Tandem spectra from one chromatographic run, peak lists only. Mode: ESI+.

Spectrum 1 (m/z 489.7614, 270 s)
"Peak m/z","intensity %"
"89.056","24"
"102.064","4"
"124.076","7"
"133.080","34"
"137.057","4"
"144.071","18"
"146.088","4"
"166.084","16"
"177.105","22"
"188.096","11"
"210.109","6"
"221.130","8"
"232.120","5"
"437.221","4"
"481.243","7"
"486.740","9"
"486.989","15"
"487.242","6"
"488.245","100"

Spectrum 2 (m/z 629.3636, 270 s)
"Peak m/z","intensity %"
"80.051","8"
"87.040","8"
"89.056","58"
"102.063","20"
"117.086","6"
"124.075","21"
"131.064","8"
"133.081","100"
"134.084","8"
"144.071","47"
"146.088","19"
"155.092","16"
"166.083","43"
"168.101","9"
"175.089","8"
"177.105","67"
"178.110","4"
"188.096","35"
"199.116","6"
"210.108","24"
"221.130","26"
"232.120","13"
"243.140","6"
"254.133","10"
"265.154","8"
"276.146","5"
"283.164","4"
"309.179","5"
"349.170","5"
"393.195","7"
"437.217","5"
"481.239","6"
"569.292","4"
"613.317","4"

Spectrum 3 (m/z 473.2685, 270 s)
"Peak m/z","intensity %"
"73.026","15"
"80.051","16"
"87.040","11"
"89.056","98"
"102.064","49"
"124.076","39"
"131.065","9"
"133.081","100"
"134.084","8"
"137.058","9"
"143.062","5"
"144.071","27"
"146.088","21"
"166.083","26"
"168.099","4"
"174.065","6"
"177.105","54"
"178.109","5"
"180.094","4"
"188.096","11"
"190.113","4"
"199.084","5"
"210.106","8"
"212.124","5"
"221.130","15"
"305.141","5"
"349.166","5"
"393.193","10"
"437.215","10"
"452.235","5"

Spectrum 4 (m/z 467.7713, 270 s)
"Peak m/z","intensity %"
"58.039","4"
"73.025","24"
"80.051","24"
"87.039","17"
"89.056","92"
"90.058","4"
"102.063","42"
"111.069","6"
"117.085","5"
"124.075","44"
"131.064","5"
"133.080","100"
"134.084","7"
"137.057","7"
"144.071","14"
"146.088","18"
"155.093","11"
"166.084","11"
"168.098","8"
"174.066","3"
"177.105","39"
"188.095","8"
"221.129","10"
"311.130","5"
"393.192","4"
"452.236","7"
"466.234","7"

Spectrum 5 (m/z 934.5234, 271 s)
"Peak m/z","intensity %"
"89.055","29"
"113.053","18"
"115.069","11"
"117.090","12"
"131.066","12"
"133.080","100"
"155.093","30"
"168.100","17"
"177.104","51"
"200.120","12"
"221.129","42"
"243.141","13"
"263.136","12"
"265.154","31"
"270.987","10"
"293.171","19"
"309.184","22"
"406.227","16"
"423.187","12"
"442.257","17"
"484.263","11"
"485.280","16"
"494.320","11"
"533.218","11"
"547.309","10"
"591.342","12"
"725.166","11"
"837.465","11"
"904.197","12"
"919.250","11"
"920.504","10"
"930.248","15"
"931.492","21"
"932.002","30"
"932.312","12"
"932.511","39"

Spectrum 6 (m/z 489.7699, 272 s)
"Peak m/z","intensity %"
"73.025","13"
"80.050","15"
"87.039","10"
"89.054","62"
"90.058","4"
"102.061","33"
"111.066","5"
"124.074","32"
"131.061","4"
"133.078","100"
"134.081","4"
"137.055","4"
"144.068","22"
"146.085","14"
"155.089","12"
"166.080","17"
"168.097","7"
"175.081","4"
"177.102","48"
"188.092","11"
"190.109","6"
"210.104","9"
"221.126","13"
"265.151","5"
"437.210","6"
"481.233","7"
"488.235","17"

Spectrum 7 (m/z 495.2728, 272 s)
"Peak m/z","intensity %"
"73.024","9"
"80.050","16"
"87.038","7"
"89.054","66"
"102.061","27"
"124.074","26"
"133.078","100"
"137.055","10"
"144.068","31"
"146.085","15"
"155.090","8"
"166.080","29"
"175.079","5"
"177.102","44"
"178.105","5"
"188.093","18"
"210.104","12"
"221.126","14"
"232.116","9"
"254.128","7"
"349.163","5"
"393.186","8"
"437.211","8"
"481.232","8"

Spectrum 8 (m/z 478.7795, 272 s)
"Peak m/z","intensity %"
"73.024","17"
"80.050","22"
"87.039","10"
"89.054","60"
"90.059","3"
"102.061","39"
"111.066","6"
"117.084","7"
"124.073","38"
"131.062","7"
"133.078","100"
"144.068","12"
"146.085","14"
"155.091","10"
"166.081","7"
"168.097","4"
"175.085","4"
"177.101","36"
"178.105","4"
"221.125","6"
"345.197","5"
"437.213","4"

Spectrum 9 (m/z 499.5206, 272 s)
"Peak m/z","intensity %"
"73.023","8"
"80.050","10"
"87.039","7"
"89.054","68"
"102.061","27"
"124.073","25"
"133.078","100"
"134.081","7"
"144.069","45"
"146.085","13"
"155.089","10"
"166.080","35"
"177.103","53"
"188.092","23"
"210.103","15"
"221.125","14"
"232.117","12"
"393.188","10"
"437.211","12"
"481.232","13"
"497.738","9"

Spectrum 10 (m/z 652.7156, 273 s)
"Peak m/z","intensity %"
"80.049","5"
"87.039","10"
"89.054","40"
"102.062","20"
"111.066","3"
"117.084","6"
"124.073","25"
"131.062","5"
"133.078","100"
"134.081","6"
"144.069","10"
"146.085","14"
"155.090","24"
"166.081","10"
"168.097","7"
"175.085","6"
"177.102","61"
"178.105","4"
"188.092","10"
"190.109","3"
"199.114","14"
"210.104","8"
"221.126","23"
"232.117","8"
"243.138","8"
"254.128","6"
"265.150","8"

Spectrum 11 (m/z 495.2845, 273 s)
"Peak m/z","intensity %"
"73.024","15"
"80.050","16"
"87.038","12"
"89.054","70"
"90.059","4"
"102.061","32"
"111.067","3"
"117.084","4"
"124.073","29"
"131.062","6"
"133.078","100"
"134.083","6"
"137.055","5"
"144.069","23"
"146.085","20"
"155.090","7"
"166.080","20"
"168.098","6"
"174.064","3"
"175.083","5"
"177.102","50"
"178.105","3"
"188.093","10"
"190.109","4"
"199.115","3"
"221.125","14"
"232.117","5"
"349.162","6"
"393.188","8"
"437.210","6"
"481.237","8"

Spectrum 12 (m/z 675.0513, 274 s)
"Peak m/z","intensity %"
"73.026","4"
"80.051","7"
"87.040","7"
"89.056","47"
"102.063","14"
"117.086","8"
"124.076","23"
"131.064","7"
"133.081","100"
"134.084","5"
"144.071","41"
"146.087","14"
"155.093","14"
"166.084","49"
"168.101","7"
"175.089","7"
"177.105","63"
"178.109","5"
"188.096","29"
"190.113","4"
"199.118","10"
"210.109","20"
"221.131","22"
"232.120","20"
"243.140","4"
"254.132","8"
"265.154","6"
"276.145","6"
"283.167","4"
"309.180","5"
"393.195","6"
"437.217","5"
"481.241","4"
"672.679","6"
"673.016","9"
"673.353","7"

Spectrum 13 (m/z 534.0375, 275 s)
"Peak m/z","intensity %"
"80.051","7"
"89.056","50"
"102.063","12"
"124.076","20"
"133.081","70"
"144.071","39"
"146.088","11"
"166.083","37"
"177.105","44"
"188.096","26"
"210.109","20"
"221.129","14"
"232.121","11"
"254.133","9"
"437.218","6"
"481.242","9"
"525.268","9"
"531.020","7"
"531.264","8"
"532.270","95"
"532.521","100"

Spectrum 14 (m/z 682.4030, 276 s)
"Peak m/z","intensity %"
"73.026","6"
"80.053","8"
"87.043","13"
"89.058","46"
"102.065","23"
"117.089","4"
"124.079","27"
"131.068","9"
"133.083","100"
"134.087","5"
"144.074","9"
"146.091","20"
"155.096","31"
"159.100","3"
"166.086","6"
"168.103","9"
"175.091","6"
"177.109","55"
"178.111","5"
"180.099","3"
"188.099","9"
"190.116","4"
"199.122","16"
"210.111","6"
"221.135","20"
"232.125","8"
"243.147","5"
"254.138","5"
"265.159","6"
"276.147","3"
"293.180","3"
"391.176","4"
"679.374","3"

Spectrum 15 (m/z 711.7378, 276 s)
"Peak m/z","intensity %"
"73.028","3"
"80.052","6"
"87.042","8"
"89.058","47"
"102.066","17"
"117.088","6"
"124.078","23"
"131.067","8"
"133.083","100"
"134.087","9"
"144.074","20"
"146.091","19"
"155.096","25"
"166.087","20"
"168.103","9"
"175.092","10"
"177.109","73"
"178.111","5"
"188.100","19"
"190.118","3"
"199.122","13"
"210.112","15"
"219.114","4"
"221.134","29"
"232.126","9"
"243.147","10"
"254.137","12"
"265.158","10"
"276.150","6"
"309.185","5"

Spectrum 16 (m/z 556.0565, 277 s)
"Peak m/z","intensity %"
"87.042","2"
"89.058","16"
"102.066","5"
"124.079","5"
"131.067","2"
"133.084","23"
"144.075","13"
"146.091","3"
"155.097","2"
"166.088","11"
"175.087","2"
"177.110","15"
"188.101","9"
"210.114","6"
"221.136","5"
"232.126","4"
"254.140","3"
"393.206","2"
"437.232","2"
"481.255","3"
"525.282","2"
"554.297","21"
"554.548","24"
"556.052","100"

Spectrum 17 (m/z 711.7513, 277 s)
"Peak m/z","intensity %"
"80.053","5"
"87.043","9"
"89.058","42"
"102.066","15"
"111.070","4"
"117.090","8"
"124.079","26"
"131.068","8"
"133.084","100"
"134.087","7"
"144.074","9"
"146.092","25"
"155.097","30"
"161.114","3"
"166.089","8"
"168.105","11"
"175.093","8"
"177.110","78"
"178.114","7"
"188.101","6"
"190.118","3"
"199.123","20"
"210.114","5"
"221.136","27"
"232.126","6"
"235.787","3"
"243.148","9"
"254.139","5"
"265.161","11"
"276.150","4"
"309.185","6"
"353.211","4"

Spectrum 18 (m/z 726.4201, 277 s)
"Peak m/z","intensity %"
"73.064","3"
"80.053","5"
"87.043","9"
"89.058","49"
"102.066","14"
"117.089","9"
"124.079","26"
"131.068","7"
"133.084","100"
"134.087","8"
"144.075","12"
"146.092","19"
"155.097","21"
"166.088","20"
"168.105","10"
"175.093","11"
"177.109","66"
"178.113","5"
"188.101","17"
"190.118","4"
"199.122","15"
"210.113","10"
"219.118","5"
"221.136","31"
"232.128","8"
"235.791","6"
"243.149","9"
"254.140","8"
"265.161","10"
"276.154","5"
"309.187","5"
"353.214","3"
"397.238","4"

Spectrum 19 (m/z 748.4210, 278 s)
"Peak m/z","intensity %"
"80.054","2"
"87.043","5"
"89.059","27"
"102.066","7"
"117.090","6"
"124.079","9"
"131.069","3"
"133.084","56"
"134.088","5"
"144.075","18"
"146.092","9"
"155.097","12"
"157.084","3"
"161.116","3"
"166.089","20"
"168.105","4"
"175.094","6"
"177.110","37"
"178.113","3"
"188.101","17"
"199.122","8"
"210.115","15"
"219.121","3"
"221.137","18"
"232.127","12"
"243.146","5"
"254.140","8"
"265.161","7"
"276.152","4"
"298.168","2"
"309.186","4"
"745.413","3"
"746.075","10"
"746.416","12"
"746.754","14"
"748.417","100"

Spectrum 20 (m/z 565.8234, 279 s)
"Peak m/z","intensity %"
"73.027","9"
"80.053","12"
"87.043","10"
"89.058","56"
"102.066","28"
"117.090","4"
"124.079","35"
"131.068","5"
"133.084","100"
"134.088","6"
"144.075","20"
"146.092","19"
"155.097","18"
"166.088","17"
"168.105","8"
"175.094","5"
"177.110","50"
"178.113","4"
"188.101","12"
"190.118","4"
"199.123","8"
"210.114","7"
"221.136","17"
"232.127","6"
"254.139","5"
"265.162","4"
"525.282","3"

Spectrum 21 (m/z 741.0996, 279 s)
"Peak m/z","intensity %"
"73.064","4"
"80.053","7"
"87.043","7"
"89.058","51"
"102.066","20"
"113.058","5"
"117.090","9"
"124.079","26"
"131.068","8"
"133.084","100"
"134.087","7"
"144.075","7"
"146.092","20"
"155.097","29"
"161.118","3"
"166.088","14"
"168.105","12"
"175.094","10"
"177.110","84"
"178.114","6"
"188.103","14"
"190.118","6"
"199.124","22"
"201.109","5"
"210.114","10"
"219.118","6"
"221.136","32"
"232.127","8"
"243.149","17"
"254.139","5"
"265.160","11"
"276.155","5"
"298.163","3"
"309.186","8"
"353.211","4"
"397.240","4"

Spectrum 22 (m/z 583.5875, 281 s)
"Peak m/z","intensity %"
"73.020","8"
"80.045","14"
"87.034","10"
"89.049","61"
"90.053","4"
"102.056","30"
"111.060","4"
"117.077","4"
"124.066","33"
"131.055","7"
"133.070","100"
"134.074","4"
"144.060","30"
"146.077","19"
"155.081","16"
"166.071","24"
"168.088","11"
"175.074","6"
"177.092","58"
"178.095","4"
"188.082","17"
"190.098","3"
"199.101","6"
"210.092","10"
"221.113","19"
"232.104","6"
"254.112","6"
"265.136","5"
"349.143","3"
"393.163","5"
"437.187","5"
"481.205","4"
"569.251","4"

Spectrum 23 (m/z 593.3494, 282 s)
"Peak m/z","intensity %"
"73.020","5"
"80.045","10"
"87.034","10"
"89.049","50"
"102.056","27"
"111.060","5"
"117.078","6"
"124.066","32"
"131.054","7"
"133.070","100"
"134.073","7"
"144.060","29"
"146.077","18"
"155.081","15"
"166.071","26"
"168.087","10"
"175.075","6"
"177.092","52"
"178.095","5"
"188.081","16"
"190.098","5"
"199.102","7"
"210.092","10"
"221.113","17"
"232.102","8"
"254.113","5"
"265.134","6"
"393.166","5"
"437.183","5"
"481.209","3"
"525.228","3"
"569.251","4"

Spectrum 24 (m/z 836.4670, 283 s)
"Peak m/z","intensity %"
"87.032","8"
"89.048","35"
"117.075","13"
"124.063","11"
"131.053","11"
"133.067","100"
"134.072","8"
"144.057","16"
"155.078","12"
"161.095","5"
"166.067","33"
"175.071","13"
"177.088","69"
"178.094","5"
"188.078","38"
"199.099","13"
"210.089","25"
"219.092","7"
"221.109","25"
"232.098","32"
"235.762","7"
"243.115","11"
"254.108","32"
"265.129","12"
"276.118","14"
"287.132","6"
"298.127","11"
"309.148","12"
"331.127","5"
"353.168","10"
"828.695","6"
"829.041","8"
"829.376","5"
"834.021","24"
"834.371","68"
"834.707","78"

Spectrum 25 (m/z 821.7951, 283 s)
"Peak m/z","intensity %"
"73.055","5"
"87.031","5"
"89.047","36"
"102.053","4"
"117.075","10"
"124.065","5"
"131.054","9"
"133.068","100"
"144.057","18"
"146.074","9"
"155.077","8"
"157.065","4"
"166.068","23"
"168.083","4"
"175.071","13"
"177.088","50"
"188.078","22"
"190.095","4"
"199.098","9"
"201.086","5"
"210.088","26"
"221.108","24"
"232.097","18"
"235.760","7"
"243.117","7"
"254.109","18"
"265.126","14"
"276.115","10"
"287.135","4"
"298.128","5"
"309.147","6"
"320.140","4"
"393.159","4"
"819.270","4"
"819.693","10"
"820.033","12"

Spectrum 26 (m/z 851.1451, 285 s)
"Peak m/z","intensity %"
"87.039","10"
"89.056","43"
"102.064","7"
"113.055","5"
"117.088","11"
"124.077","10"
"133.080","100"
"144.071","19"
"146.086","8"
"155.093","11"
"161.110","9"
"166.083","29"
"168.099","8"
"175.090","6"
"177.104","63"
"188.096","35"
"199.117","12"
"210.108","25"
"219.112","6"
"221.128","23"
"232.121","27"
"243.142","13"
"254.134","19"
"265.153","17"
"276.145","9"
"287.157","6"
"298.157","11"
"301.833","8"
"309.177","12"
"353.202","8"
"441.250","7"
"485.272","6"
"569.287","5"
"848.780","12"
"849.128","24"
"849.461","33"

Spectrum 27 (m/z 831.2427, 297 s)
"Peak m/z","intensity %"
"80.053","4"
"87.043","11"
"89.058","41"
"102.066","14"
"113.058","4"
"117.090","12"
"124.079","24"
"131.069","7"
"133.084","100"
"134.087","6"
"144.075","4"
"146.092","25"
"155.097","26"
"161.116","6"
"166.088","6"
"168.105","15"
"175.095","9"
"177.110","79"
"178.113","5"
"188.101","5"
"190.119","11"
"199.123","27"
"201.110","4"
"210.115","4"
"212.131","6"
"219.121","8"
"221.136","42"
"222.140","4"
"234.145","4"
"243.149","17"
"265.162","23"
"287.175","4"
"309.188","14"
"353.213","7"
"397.236","5"
"441.264","4"

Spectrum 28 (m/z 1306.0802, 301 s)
"Peak m/z","intensity %"
"89.055","5"
"133.078","26"
"175.084","6"
"177.100","23"
"178.101","4"
"265.149","8"
"309.174","10"
"397.213","9"
"399.237","4"
"441.236","5"
"485.264","4"
"529.290","6"
"573.310","7"
"661.359","7"
"705.389","8"
"749.421","4"
"793.449","4"
"848.951","4"
"881.472","5"
"937.506","4"
"1284.021","6"
"1284.350","6"
"1284.689","4"
"1302.364","5"
"1302.695","10"
"1303.042","14"
"1303.366","6"
"1303.670","14"
"1304.016","53"
"1304.234","5"
"1304.349","100"

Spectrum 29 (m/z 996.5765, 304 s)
"Peak m/z","intensity %"
"87.040","8"
"89.057","46"
"117.087","14"
"124.079","10"
"131.066","12"
"133.082","100"
"134.084","9"
"155.093","13"
"161.114","14"
"166.086","12"
"168.102","13"
"175.092","25"
"177.107","70"
"178.110","8"
"188.095","12"
"190.114","9"
"199.120","16"
"210.109","7"
"221.132","45"
"234.137","11"
"243.145","24"
"254.134","8"
"265.159","35"
"276.148","9"
"287.166","8"
"298.159","9"
"309.180","20"
"353.202","10"
"355.225","7"
"397.231","15"
"441.255","14"
"485.281","7"
"529.297","7"
"573.336","7"
"574.335","9"
"617.355","7"

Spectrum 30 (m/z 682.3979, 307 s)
"Peak m/z","intensity %"
"80.051","8"
"87.040","7"
"89.056","45"
"102.063","23"
"117.087","8"
"124.076","40"
"131.065","6"
"133.081","100"
"134.084","6"
"144.071","20"
"146.088","23"
"155.093","14"
"166.084","28"
"168.101","11"
"175.089","8"
"177.106","62"
"178.109","6"
"188.097","21"
"190.112","10"
"199.118","9"
"210.110","14"
"221.129","18"
"232.121","13"
"254.133","11"
"265.153","9"
"276.146","6"
"279.810","5"
"678.760","6"
"679.192","8"
"679.357","8"
"679.521","8"
"679.785","7"
"679.929","9"
"680.072","7"
"680.216","5"
"680.360","6"

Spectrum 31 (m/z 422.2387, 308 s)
"Peak m/z","intensity %"
"108.076","8"
"130.059","100"
"131.063","8"
"150.085","3"
"168.095","28"
"180.095","25"
"181.096","3"
"293.177","5"

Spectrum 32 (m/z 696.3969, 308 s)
"Peak m/z","intensity %"
"73.025","5"
"80.051","11"
"87.039","10"
"89.056","45"
"102.063","20"
"117.086","9"
"124.076","36"
"131.064","9"
"133.080","100"
"134.083","6"
"144.071","23"
"146.088","25"
"155.093","20"
"166.084","29"
"168.100","17"
"175.088","8"
"177.105","57"
"188.096","24"
"190.115","6"
"193.104","5"
"199.119","11"
"210.107","18"
"219.112","4"
"221.129","19"
"232.120","16"
"235.785","6"
"243.114","5"
"254.133","11"
"265.153","8"
"276.144","6"
"279.808","5"
"309.176","5"
"331.162","4"
"375.183","4"
"657.336","5"
"692.795","4"

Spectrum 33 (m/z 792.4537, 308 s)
"Peak m/z","intensity %"
"73.026","6"
"73.062","6"
"87.041","11"
"89.056","60"
"102.062","19"
"113.055","6"
"117.086","12"
"124.076","46"
"131.064","13"
"133.081","100"
"144.070","22"
"146.089","29"
"155.092","12"
"159.092","7"
"166.084","26"
"168.100","9"
"175.090","11"
"177.105","77"
"178.107","7"
"188.096","24"
"193.103","6"
"199.118","18"
"210.108","22"
"212.125","7"
"219.113","8"
"221.129","31"
"232.120","25"
"235.782","5"
"243.142","10"
"254.132","11"
"265.151","16"
"279.809","6"
"298.160","5"
"353.202","5"
"375.186","6"
"789.416","7"

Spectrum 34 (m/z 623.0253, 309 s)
"Peak m/z","intensity %"
"73.027","14"
"80.053","17"
"87.042","15"
"89.058","72"
"102.065","32"
"117.088","8"
"124.078","43"
"131.067","6"
"133.083","100"
"134.086","5"
"144.073","21"
"146.091","22"
"155.096","12"
"166.087","23"
"168.104","11"
"175.089","5"
"177.108","56"
"178.113","5"
"188.099","15"
"190.118","5"
"199.121","7"
"210.113","10"
"221.134","15"
"232.125","10"
"254.137","9"
"265.153","5"
"437.226","4"
"525.278","4"
"539.994","4"
"613.330","6"
"620.332","4"
"620.501","8"
"620.668","8"
"620.834","8"
"621.005","6"
"623.021","42"

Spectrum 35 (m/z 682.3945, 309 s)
"Peak m/z","intensity %"
"73.027","7"
"80.052","8"
"87.043","10"
"89.057","52"
"102.065","24"
"113.057","4"
"117.089","10"
"124.078","44"
"131.066","6"
"133.083","100"
"134.086","7"
"144.074","21"
"146.090","26"
"155.096","18"
"166.087","26"
"168.103","15"
"175.092","7"
"177.108","69"
"178.110","5"
"188.100","20"
"190.117","6"
"193.107","4"
"199.123","9"
"210.112","12"
"212.130","5"
"221.134","22"
"232.126","13"
"243.145","5"
"254.138","10"
"265.159","7"
"276.153","5"
"309.182","5"
"349.178","4"
"437.223","5"
"613.329","4"
"679.371","5"

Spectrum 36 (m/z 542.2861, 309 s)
"Peak m/z","intensity %"
"73.027","14"
"80.053","19"
"87.043","9"
"89.057","65"
"102.065","49"
"111.070","6"
"117.087","4"
"124.078","51"
"133.083","100"
"134.087","6"
"137.059","10"
"144.074","36"
"146.090","24"
"155.096","12"
"162.109","48"
"166.087","28"
"168.103","10"
"175.084","6"
"177.109","62"
"188.098","22"
"190.114","6"
"196.080","4"
"199.092","5"
"210.112","11"
"218.096","5"
"221.135","17"
"222.138","4"
"232.125","7"
"251.076","4"
"254.135","6"
"393.205","6"
"422.237","14"
"437.228","8"
"481.253","4"
"483.205","7"
"525.273","4"

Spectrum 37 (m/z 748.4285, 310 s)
"Peak m/z","intensity %"
"73.027","8"
"80.053","9"
"87.041","10"
"89.058","48"
"102.065","19"
"113.059","6"
"117.088","14"
"124.078","28"
"133.083","100"
"134.087","7"
"144.073","29"
"146.091","25"
"155.096","24"
"157.083","5"
"166.087","23"
"168.102","10"
"175.094","19"
"177.107","66"
"188.099","19"
"190.115","11"
"199.121","13"
"201.108","6"
"210.112","17"
"219.120","8"
"221.135","24"
"232.123","15"
"243.146","10"
"254.134","15"
"265.162","15"
"276.150","8"
"279.813","8"
"307.170","5"
"375.194","5"
"611.307","5"
"613.320","5"
"701.385","5"

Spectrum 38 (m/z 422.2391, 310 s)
"Peak m/z","intensity %"
"83.084","9"
"107.084","7"
"108.079","12"
"111.040","6"
"114.087","6"
"117.067","6"
"130.062","100"
"145.099","6"
"147.077","8"
"147.111","7"
"168.099","49"
"171.115","7"
"180.100","20"
"181.104","9"
"199.143","8"
"206.925","6"
"213.160","6"
"217.193","8"
"233.159","5"
"289.141","8"
"298.222","7"
"327.255","5"
"331.205","6"

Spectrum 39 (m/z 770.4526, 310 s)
"Peak m/z","intensity %"
"87.042","21"
"89.058","62"
"97.064","5"
"102.066","22"
"117.087","16"
"124.078","43"
"131.068","14"
"133.083","94"
"144.074","17"
"146.090","29"
"155.096","22"
"159.099","9"
"166.087","26"
"168.102","17"
"175.093","16"
"177.109","100"
"178.112","8"
"188.100","20"
"190.117","8"
"199.123","24"
"210.114","13"
"212.130","8"
"219.114","10"
"221.134","28"
"232.123","20"
"235.789","10"
"243.144","13"
"254.137","18"
"263.141","5"
"265.163","18"
"276.148","7"
"287.166","5"
"293.182","5"
"309.184","12"
"320.172","6"
"397.234","7"

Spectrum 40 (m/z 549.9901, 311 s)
"Peak m/z","intensity %"
"73.028","47"
"80.052","26"
"87.043","28"
"89.059","77"
"102.066","33"
"124.079","32"
"129.049","7"
"133.084","100"
"134.088","7"
"137.066","6"
"143.066","8"
"144.074","16"
"146.092","13"
"161.064","7"
"166.088","14"
"174.069","10"
"177.111","46"
"188.101","12"
"189.040","6"
"199.095","8"
"218.093","6"
"221.133","11"
"232.128","10"
"233.066","11"
"251.077","12"
"255.147","25"
"277.094","10"
"284.130","7"
"287.139","6"
"422.241","63"
"423.245","16"
"481.258","9"
"513.264","6"
"516.305","11"
"525.283","7"
"547.319","15"

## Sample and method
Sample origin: Homo sapiens
Instrument: maXis
Preparation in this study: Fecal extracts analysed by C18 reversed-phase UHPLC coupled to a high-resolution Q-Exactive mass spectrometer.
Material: feces
Clinical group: Crohn's disease
Data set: IBD Severity Part 2 Human Samples
Accession: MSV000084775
